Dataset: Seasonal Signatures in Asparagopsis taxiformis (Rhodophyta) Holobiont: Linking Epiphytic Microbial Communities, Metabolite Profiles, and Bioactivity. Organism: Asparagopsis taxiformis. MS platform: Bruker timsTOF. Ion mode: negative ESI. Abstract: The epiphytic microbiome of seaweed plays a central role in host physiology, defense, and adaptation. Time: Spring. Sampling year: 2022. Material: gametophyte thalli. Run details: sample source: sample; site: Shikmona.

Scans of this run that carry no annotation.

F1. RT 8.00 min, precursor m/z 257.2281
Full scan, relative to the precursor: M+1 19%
[211.2080,1000]

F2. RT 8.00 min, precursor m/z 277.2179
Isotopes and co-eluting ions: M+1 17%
[277.2184,1000]

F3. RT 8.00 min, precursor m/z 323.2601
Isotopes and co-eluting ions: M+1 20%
[323.2567,1000]
[227.2034,714]
[277.2176,298]
[305.2558,175]

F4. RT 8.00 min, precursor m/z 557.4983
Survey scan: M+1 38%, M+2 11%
[227.2019,1000]
[228.2056,152]

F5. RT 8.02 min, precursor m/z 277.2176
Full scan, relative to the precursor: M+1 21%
[277.2167,1000]

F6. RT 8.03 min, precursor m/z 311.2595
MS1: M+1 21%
[311.2610,1000]
[183.0103,224]

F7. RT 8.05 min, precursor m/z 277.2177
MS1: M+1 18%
[277.2175,1000]

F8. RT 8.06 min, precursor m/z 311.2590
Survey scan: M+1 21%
[311.2573,1000]
[293.2493,201]
[221.0673,113]

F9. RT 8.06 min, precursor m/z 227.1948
[209.1900,1000]

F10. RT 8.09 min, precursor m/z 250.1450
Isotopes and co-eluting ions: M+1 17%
[250.1458,1000]

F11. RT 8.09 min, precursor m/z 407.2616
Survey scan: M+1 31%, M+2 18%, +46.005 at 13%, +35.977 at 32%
[389.2580,1000]
[390.2568,268]

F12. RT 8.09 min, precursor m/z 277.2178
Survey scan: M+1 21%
[277.2183,1000]

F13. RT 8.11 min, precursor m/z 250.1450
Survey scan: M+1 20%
[250.1446,1000]

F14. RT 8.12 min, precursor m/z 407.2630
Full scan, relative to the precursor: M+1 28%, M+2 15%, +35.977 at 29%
[389.2549,1000]
[407.2685,659]
[390.2557,469]

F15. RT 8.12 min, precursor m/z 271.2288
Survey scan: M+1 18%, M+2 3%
[225.2221,1000]
[271.2297,573]
[226.2253,115]
[223.2076,66]
[225.2424,47]

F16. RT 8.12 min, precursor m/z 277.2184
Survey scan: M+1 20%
[277.2193,1000]

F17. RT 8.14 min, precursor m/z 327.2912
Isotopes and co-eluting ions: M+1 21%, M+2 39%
[327.2906,1000]
[281.2856,60]

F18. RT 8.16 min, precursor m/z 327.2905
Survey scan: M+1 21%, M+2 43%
[327.2908,1000]
[281.2828,42]

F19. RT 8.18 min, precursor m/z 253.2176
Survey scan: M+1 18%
[253.2174,1000]

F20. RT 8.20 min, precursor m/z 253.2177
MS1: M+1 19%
[253.2180,1000]
[253.1784,51]

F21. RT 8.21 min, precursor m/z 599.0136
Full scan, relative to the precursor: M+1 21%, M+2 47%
[599.0140,1000]
[597.0199,523]
[126.9070,265]
[561.0390,229]
[563.0424,217]
[227.2013,173]
[253.2196,159]
[489.0833,137]
[228.2052,120]
[533.3452,113]

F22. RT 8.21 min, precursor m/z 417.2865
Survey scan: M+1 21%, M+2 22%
[297.2443,1000]
[298.2450,839]

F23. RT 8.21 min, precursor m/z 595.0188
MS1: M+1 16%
[595.0223,1000]
[559.0439,625]
[561.0389,246]
[523.0590,231]

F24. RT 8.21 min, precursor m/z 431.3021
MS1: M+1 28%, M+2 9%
[297.2447,1000]
[387.3229,951]

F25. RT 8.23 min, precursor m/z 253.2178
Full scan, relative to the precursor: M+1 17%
[253.2175,1000]
[192.7215,16]

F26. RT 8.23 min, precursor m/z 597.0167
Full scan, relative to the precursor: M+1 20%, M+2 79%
[597.0148,1000]
[561.0425,214]
[595.0135,171]
[525.0610,159]
[126.9051,155]
[559.0440,143]
[563.0422,136]
[523.0656,63]
[559.0245,62]
[526.0740,58]

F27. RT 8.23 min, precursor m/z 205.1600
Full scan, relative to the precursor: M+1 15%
[205.1602,1000]
[189.1302,39]

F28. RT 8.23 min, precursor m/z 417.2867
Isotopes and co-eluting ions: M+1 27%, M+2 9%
[297.2480,1000]
[415.3160,731]
[254.2156,711]

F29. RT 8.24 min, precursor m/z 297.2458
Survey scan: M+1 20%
[297.2444,1000]
[253.2173,229]
[279.2354,191]
[251.2378,172]
[221.0681,133]
[253.2058,95]
[149.0107,55]
[295.2351,51]

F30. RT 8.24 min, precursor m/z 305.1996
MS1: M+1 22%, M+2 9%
[219.0887,1000]
[289.1657,646]
[305.1992,435]
[220.0800,118]
[277.1760,115]
